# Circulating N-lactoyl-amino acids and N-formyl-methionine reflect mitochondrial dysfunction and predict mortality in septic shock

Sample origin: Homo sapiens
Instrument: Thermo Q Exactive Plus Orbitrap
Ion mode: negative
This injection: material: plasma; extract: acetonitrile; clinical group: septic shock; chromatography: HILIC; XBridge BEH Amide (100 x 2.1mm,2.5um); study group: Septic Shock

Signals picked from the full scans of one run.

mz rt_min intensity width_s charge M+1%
286.925 3.18 6.0e5 6 - -
617.218 3.18 4.9e5 8 1 36
169.834 3.18 2.9e5 13 - -
290.919 3.18 2.0e5 7 - -
303.083 3.18 1.7e5 9 - -
137.892 3.18 1.4e5 16 - -
170.997 3.18 1.4e5 13 - -
252.946 3.18 1.3e5 6 - -
269.151 3.18 1.2e5 8 - -
201.027 3.18 1.1e5 11 - -
136.028 3.18 1.1e5 7 - -
398.104 3.18 1.0e5 9 - -
758.276 3.18 9.9e4 27 - -
109.041 3.18 9.7e4 37 - -
220.065 3.18 9.5e4 5 - -
337.041 3.18 8.3e4 8 - -
215.015 3.18 7.6e4 15 - -
412.217 3.18 6.7e4 19 - -
507.225 3.18 6.6e4 8 - -
317.066 3.18 6.2e4 5 - -
438.233 3.18 6.0e4 8 - -
196.843 3.18 5.6e4 7 - -
320.066 3.18 5.5e4 11 - -
597.236 3.18 5.1e4 8 - -
171.008 3.20 9.4e5 7 1 7
152.884 3.20 9.2e5 9 - -
117.019 3.20 7.9e5 7 - -
111.020 3.20 6.5e5 9 - -
85.030 3.20 6.4e5 13 - -
488.999 3.20 5.0e5 9 1 16
110.899 3.20 4.0e5 15 - -
135.895 3.20 4.0e5 16 - -
476.183 3.20 3.7e5 11 - -
482.268 3.20 3.3e5 9 1 35
154.881 3.20 3.0e5 8 - -
208.845 3.20 2.9e5 9 - -
167.837 3.20 2.7e5 13 - -
240.046 3.20 2.5e5 9 - -
280.037 3.20 2.3e5 9 - -
212.839 3.20 2.2e5 11 - -
